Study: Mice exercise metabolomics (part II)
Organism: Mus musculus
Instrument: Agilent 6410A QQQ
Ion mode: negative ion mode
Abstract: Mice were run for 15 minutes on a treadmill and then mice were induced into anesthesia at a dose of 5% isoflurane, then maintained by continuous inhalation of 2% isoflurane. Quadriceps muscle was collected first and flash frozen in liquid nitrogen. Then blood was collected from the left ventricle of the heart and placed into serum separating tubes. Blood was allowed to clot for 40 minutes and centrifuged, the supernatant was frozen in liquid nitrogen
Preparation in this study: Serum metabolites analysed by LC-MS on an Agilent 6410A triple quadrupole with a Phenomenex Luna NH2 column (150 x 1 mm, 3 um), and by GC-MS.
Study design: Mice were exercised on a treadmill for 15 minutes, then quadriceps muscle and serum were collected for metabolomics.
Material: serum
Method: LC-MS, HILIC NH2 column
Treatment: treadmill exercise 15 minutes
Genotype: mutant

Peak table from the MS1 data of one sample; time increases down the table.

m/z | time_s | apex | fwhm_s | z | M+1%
339.034 | 463 | 1.6e3 | 36 | - | -
243.124 | 463 | 1.3e3 | 13 | - | -
202.109 | 463 | 1.3e3 | 17 | - | -
329.093 | 464 | 1.0e3 | 37 | - | -
316.064 | 464 | 1.0e3 | 32 | - | -
276.050 | 465 | 9.9e2 | 28 | - | -
542.138 | 465 | 8.3e2 | 22 | - | -
271.155 | 465 | 8.0e2 | 5 | - | -
258.924 | 467 | 8.9e2 | 24 | - | -
347.087 | 467 | 8.2e2 | 10 | - | -
325.019 | 468 | 1.8e3 | 7 | - | -
330.971 | 468 | 9.8e2 | 8 | - | -
330.084 | 468 | 9.5e2 | 11 | - | -
328.965 | 468 | 9.3e2 | 12 | - | -
134.896 | 469 | 2.6e3 | 88 | - | -
183.964 | 469 | 2.0e3 | 14 | - | -
204.067 | 469 | 1.2e3 | 10 | - | -
197.942 | 470 | 8.1e2 | 7 | - | -
336.080 | 471 | 1.2e3 | 23 | - | -
164.002 | 471 | 8.7e2 | 13 | - | -
418.002 | 472 | 2.0e3 | 10 | - | -
543.015 | 473 | 1.9e3 | 10 | 1 | 17
558.989 | 473 | 1.7e3 | 12 | - | -
136.893 | 473 | 1.1e3 | 34 | - | -
433.978 | 473 | 8.7e2 | 9 | - | -
809.018 | 474 | 1.0e3 | 12 | - | -
793.045 | 475 | 1.5e3 | 10 | 1 | 29
918.059 | 475 | 1.2e3 | 17 | - | -
227.203 | 475 | 1.2e3 | 35 | - | -
286.101 | 475 | 7.9e2 | 31 | - | -
418.134 | 476 | 8.1e2 | 10 | - | -
662.022 | 477 | 1.6e3 | 16 | 1 | 31
434.128 | 477 | 1.0e3 | 21 | - | -
773.053 | 479 | 3.4e3 | 12 | 1 | 23
629.179 | 479 | 2.6e3 | 49 | - | -
914.049 | 479 | 1.6e3 | 17 | - | -
1043.069 | 479 | 1.1e3 | 11 | - | -
787.036 | 480 | 3.3e3 | 20 | 1 | 26
630.174 | 480 | 1.3e3 | 55 | - | -
1149.106 | 480 | 9.3e2 | 42 | - | -
119.978 | 480 | 8.4e2 | 9 | - | -
1164.082 | 481 | 9.8e2 | 21 | 1 | 52
772.483 | 482 | 3.1e3 | 28 | - | -
912.051 | 482 | 2.9e3 | 22 | - | -
1147.108 | 482 | 2.1e3 | 43 | - | -
1135.614 | 482 | 1.7e3 | 35 | - | -
899.076 | 482 | 1.1e3 | 24 | 1 | 65
206.013 | 482 | 7.9e2 | 15 | - | -
772.054 | 483 | 2.8e3 | 24 | - | -
1037.065 | 483 | 2.0e3 | 46 | 1 | 37
1143.102 | 483 | 8.3e2 | 36 | 2 | 79
771.477 | 484 | 3.5e3 | 28 | 2 | 115
241.219 | 484 | 9.1e2 | 23 | - | -
1148.104 | 485 | 2.7e3 | 42 | - | -
228.161 | 485 | 2.5e3 | 13 | - | -
1198.123 | 485 | 1.9e3 | 34 | 2 | 148
1073.605 | 486 | 1.9e3 | 35 | 1 | 46
273.002 | 486 | 1.5e3 | 16 | - | -
1024.090 | 486 | 9.8e2 | 21 | - | -
876.591 | 487 | 9.0e2 | 9 | - | -
1135.114 | 488 | 2.5e3 | 36 | - | -
206.010 | 488 | 1.0e3 | 20 | - | -
171.139 | 490 | 1.4e3 | 26 | - | -
939.102 | 490 | 1.3e3 | 25 | - | -
128.008 | 490 | 1.3e3 | 12 | - | -
758.467 | 490 | 1.2e3 | 21 | 2 | 78
773.491 | 491 | 1.6e3 | 33 | 1 | 49
1136.113 | 492 | 2.5e3 | 37 | 1 | 55
879.091 | 492 | 2.4e3 | 30 | 1 | 61
759.475 | 492 | 1.5e3 | 21 | 2 | 88
119.977 | 493 | 1.5e3 | 37 | - | -
754.079 | 493 | 1.4e3 | 29 | - | -
760.485 | 494 | 3.1e3 | 23 | 2 | 88
375.039 | 494 | 2.4e3 | 30 | - | -
1001.607 | 494 | 1.3e3 | 14 | - | -
1005.105 | 494 | 9.4e2 | 22 | - | -
376.034 | 495 | 3.4e3 | 33 | - | -
253.019 | 495 | 1.3e3 | 32 | - | -
1128.618 | 495 | 9.6e2 | 15 | 2 | 219
746.973 | 495 | 9.3e2 | 14 | - | -
875.593 | 496 | 3.0e3 | 24 | 1 | 45
1130.121 | 497 | 1.3e3 | 27 | - | -
939.601 | 497 | 9.1e2 | 23 | - | -
80.966 | 497 | 9.0e2 | 21 | - | -
64.972 | 497 | 8.3e2 | 26 | - | -
628.061 | 498 | 2.9e3 | 31 | - | -
121.030 | 498 | 1.9e3 | 11 | - | -
761.492 | 499 | 3.4e3 | 30 | 2 | 75
999.608 | 499 | 3.3e3 | 17 | 1 | 68
774.008 | 499 | 1.0e3 | 9 | - | -
227.200 | 499 | 9.4e2 | 5 | - | -
755.077 | 499 | 8.4e2 | 32 | - | -
1072.607 | 500 | 1.6e3 | 36 | - | -
106.982 | 500 | 1.2e3 | 25 | - | -
190.054 | 501 | 1.6e3 | 8 | - | -
746.468 | 501 | 9.3e2 | 23 | - | -
81.955 | 501 | 8.9e2 | 17 | - | -
880.077 | 502 | 1.5e3 | 17 | - | -
734.469 | 505 | 3.1e3 | 24 | 2 | 97
1136.614 | 505 | 1.5e3 | 35 | 1 | 54
